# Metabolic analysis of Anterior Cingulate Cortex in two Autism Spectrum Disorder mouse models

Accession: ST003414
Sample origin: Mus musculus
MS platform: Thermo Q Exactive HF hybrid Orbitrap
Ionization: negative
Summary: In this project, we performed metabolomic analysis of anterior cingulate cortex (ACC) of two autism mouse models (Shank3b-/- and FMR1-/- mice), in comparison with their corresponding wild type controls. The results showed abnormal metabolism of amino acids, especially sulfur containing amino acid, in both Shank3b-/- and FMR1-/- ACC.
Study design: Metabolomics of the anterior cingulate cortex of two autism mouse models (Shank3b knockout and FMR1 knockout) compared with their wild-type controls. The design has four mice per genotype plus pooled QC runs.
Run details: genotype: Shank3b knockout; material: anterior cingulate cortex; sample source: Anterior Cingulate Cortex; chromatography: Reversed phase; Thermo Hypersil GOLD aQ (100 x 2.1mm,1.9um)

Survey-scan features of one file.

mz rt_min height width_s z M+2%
490.2483 15.20 1.4e5 12 - -
447.2364 15.20 1.4e5 15 - -
162.9314 15.20 1.3e5 22 - -
592.3640 15.20 1.2e5 4 - -
541.3435 15.21 2.2e5 6 - -
340.2324 15.21 1.8e5 6 - -
407.3543 15.23 5.9e5 9 1 -
378.2328 15.23 1.4e5 13 - -
242.1768 15.23 9.9e4 4 - -
387.1481 15.24 8.0e5 14 - -
744.5577 15.24 6.9e5 14 1 11
489.2478 15.24 4.2e5 14 - -
487.2546 15.24 3.0e5 14 - -
375.2366 15.24 2.9e5 16 - -
421.2397 15.24 2.5e5 16 - -
386.1509 15.24 1.9e5 13 - -
464.2508 15.24 1.8e5 15 - -
670.4576 15.24 1.6e5 13 - -
531.2622 15.24 1.5e5 14 - -
462.2549 15.24 1.5e5 19 - -
533.2556 15.24 1.4e5 12 - -
379.2291 15.24 1.4e5 12 - -
422.2393 15.24 1.4e5 13 - -
341.1469 15.24 1.3e5 13 - -
423.2357 15.24 1.1e5 11 - -
457.1524 15.24 1.0e5 9 - -
459.2569 15.24 1.0e5 12 - -
444.2441 15.26 6.5e5 15 - -
445.2407 15.26 5.9e5 14 1 -
488.2512 15.26 5.1e5 14 - -
264.0344 15.26 3.7e5 23 - -
430.1589 15.26 2.7e5 16 - -
420.2436 15.26 2.6e5 15 - -
229.9430 15.26 2.2e5 20 - -
844.6053 15.26 1.7e5 24 - -
671.4553 15.26 1.7e5 13 - -
143.9256 15.26 1.6e5 25 - -
320.0615 15.26 1.2e5 16 - -
445.1717 15.26 9.7e4 15 - -
118.9247 15.28 1.0e6 49 - -
419.2445 15.28 2.5e5 17 - -
374.2401 15.28 2.5e5 16 - -
389.2526 15.28 2.1e5 19 - -
463.2524 15.28 1.9e5 18 - -
376.2362 15.28 1.9e5 17 - -
165.0414 15.28 1.7e5 6 - -
760.5301 15.28 1.7e5 9 1 -
585.4329 15.28 1.7e5 4 - -
710.5599 15.28 1.4e5 12 1 -
458.2602 15.28 1.2e5 14 - -
308.0414 15.28 1.2e5 17 - -
870.6264 15.28 9.6e4 12 - -
685.3535 15.29 4.8e5 104 - -
368.2635 15.29 3.3e5 6 - -
919.4879 15.29 2.4e5 19 - -
760.4948 15.29 2.2e5 6 - -
882.5225 15.29 1.1e5 10 - -
846.6247 15.29 1.0e5 15 - -
938.9893 15.29 1.0e5 10 - -
101.9440 15.29 9.8e4 23 - -
437.2684 15.31 4.6e5 6 1 -
508.3418 15.31 3.8e5 6 - -
804.5780 15.31 3.5e5 12 1 -
141.9291 15.31 3.2e5 61 - -
598.3748 15.31 2.4e5 5 - -
568.3633 15.31 1.4e5 4 - -
341.2700 15.31 1.2e5 5 - -
319.0654 15.31 9.7e4 12 - -
159.9397 15.32 1.0e6 66 - -
115.8985 15.32 2.7e5 24 - -
208.9221 15.32 1.4e5 60 - -
207.0315 15.32 9.6e4 104 - -
383.1903 15.34 9.8e5 8 1 -
766.5417 15.34 5.6e5 9 1 -
806.6292 15.34 2.4e5 6 - -
197.6355 15.34 2.0e5 9 - -
888.5379 15.34 2.0e5 12 1 -
872.5435 15.34 2.0e5 9 1 -
898.5111 15.34 1.7e5 18 1 -
636.3896 15.34 1.5e5 9 - -
311.0222 15.34 1.2e5 9 - -
890.4680 15.35 4.9e5 9 1 34
460.2261 15.35 4.4e5 7 - -
746.3734 15.35 1.8e5 96 - -
416.2852 15.35 1.3e5 6 - -
257.1763 15.35 1.1e5 45 - -
984.5478 15.35 1.0e5 10 - -
388.2933 15.37 1.1e6 6 - -
567.5368 15.37 8.6e5 5 1 -
459.2273 15.37 5.9e5 7 - -
589.5191 15.37 5.7e5 6 1 -
284.9321 15.37 5.6e5 5 - -
464.3157 15.37 5.3e5 5 - -
810.5075 15.37 3.2e5 6 - -
571.4947 15.37 3.0e5 8 1 -
1096.7945 15.37 2.7e5 5 1 -
381.2628 15.37 2.4e5 7 - -
115.9443 15.37 2.4e5 15 - -
677.5042 15.37 2.3e5 5 1 -
461.2237 15.37 2.3e5 6 - -
249.1866 15.37 2.2e5 99 - -
605.4648 15.37 2.2e5 6 1 -
393.2684 15.37 2.2e5 6 - -
684.4765 15.37 1.7e5 4 - -
183.0304 15.37 1.5e5 15 - -
437.1984 15.37 1.5e5 6 - -
207.9792 15.37 1.3e5 94 - -
284.7064 15.37 1.2e5 8 - -
281.8336 15.37 1.2e5 6 - -
197.6411 15.37 1.1e5 6 - -
193.0158 15.37 1.1e5 33 - -
831.6780 15.39 1.1e6 5 1 25
337.2735 15.39 9.0e5 7 1 -
619.4808 15.39 5.8e5 6 1 -
399.3124 15.39 4.1e5 6 1 -
344.2863 15.39 4.0e5 6 - -
909.6557 15.39 4.0e5 6 1 27
284.7153 15.39 3.7e5 8 - -
281.8247 15.39 3.5e5 6 - -
265.2541 15.39 3.5e5 5 - -
848.8097 15.39 2.7e5 5 1 -
403.3055 15.39 2.6e5 7 - -
341.2229 15.39 1.8e5 5 - -
459.1378 15.39 1.6e5 64 - -
402.3089 15.39 1.5e5 8 - -
235.9803 15.39 1.2e5 6 - -
848.5019 15.39 1.1e5 8 - -
134.9932 15.39 9.8e4 22 - -
443.2485 15.40 8.1e5 6 - -
630.3830 15.40 1.1e5 7 - -
586.3793 15.40 1.1e5 7 - -
591.4138 15.40 1.0e5 15 - -
585.3800 15.40 9.8e4 9 - -
696.4895 15.42 2.8e5 9 1 -
608.3966 15.42 2.5e5 6 - -
585.1993 15.43 2.8e5 9 1 -
600.5140 15.43 1.6e5 10 - -
427.3228 15.43 1.3e5 7 - -
590.5346 15.43 1.3e5 5 - -
485.2741 15.45 3.6e5 9 1 -
937.5826 15.45 1.4e5 9 - -
858.5886 15.45 1.2e5 26 - -
610.5423 15.45 1.1e5 7 - -
363.2402 15.45 1.1e5 5 - -
573.2885 15.45 9.5e4 9 - -
457.2278 15.46 1.9e5 5 - -
429.3405 15.48 2.4e5 5 - -
401.3088 15.48 1.8e5 5 - -
594.4131 15.48 1.5e5 13 - -
857.6936 15.48 1.1e5 5 1 -
308.2968 15.49 7.7e5 5 1 -
311.2967 15.49 2.5e5 8 - -
415.3058 15.49 2.3e5 7 1 -
936.5792 15.49 2.0e5 10 - -
391.2843 15.49 1.6e5 6 - -
414.3094 15.49 1.3e5 6 - -
363.2894 15.49 1.2e5 6 - -
371.2979 15.49 1.1e5 5 - -
854.5951 15.49 1.1e5 21 - -
736.4947 15.51 1.6e5 6 1 -
115.9163 15.51 1.1e5 65 - -
409.2067 15.51 1.0e5 5 - -
842.5945 15.54 8.0e5 34 1 -
115.9233 15.54 2.3e5 5 - -
308.0414 15.57 1.3e5 25 - -
786.5062 15.60 2.6e5 6 1 -
804.6154 15.60 2.2e5 19 - -
737.5793 15.61 1.2e5 12 - -
167.8349 15.61 9.7e4 22 - -
163.8409 15.62 3.0e5 21 - -
165.8379 15.62 2.7e5 23 - -
297.2807 15.63 4.5e5 9 1 -
310.2760 15.63 3.2e5 5 1 -
763.3277 15.63 2.6e5 62 - -
736.5758 15.63 2.5e5 12 - -
881.5224 15.63 1.8e5 13 - -
724.5320 15.63 1.4e5 10 1 -
288.0354 15.63 9.6e4 35 - -
335.2965 15.65 5.2e5 7 1 -
745.3714 15.65 2.9e5 95 - -
812.5479 15.65 1.4e5 22 - -
765.3258 15.65 1.1e5 79 - -
862.5637 15.66 3.2e5 11 1 -
115.9230 15.68 2.3e5 10 - -
912.5775 15.70 6.3e5 9 1 21
866.4676 15.71 2.5e5 8 1 25
848.5421 15.71 1.4e5 8 1 -
864.5391 15.71 1.2e5 8 1 -
773.5874 15.73 1.5e5 8 1 -
191.6355 15.73 1.2e5 10 - -
323.2964 15.76 1.0e5 7 - -
764.3295 15.78 1.6e5 64 - -
826.5995 15.78 1.2e5 10 1 -
806.5009 15.79 1.9e5 17 1 -
861.5462 15.79 1.4e5 9 - -
817.6459 15.79 1.0e5 16 1 -
805.6115 15.81 4.8e5 12 1 15
715.5768 15.81 1.7e5 10 1 -
775.5981 15.81 1.4e5 11 - -
765.5703 15.81 1.1e5 9 - -
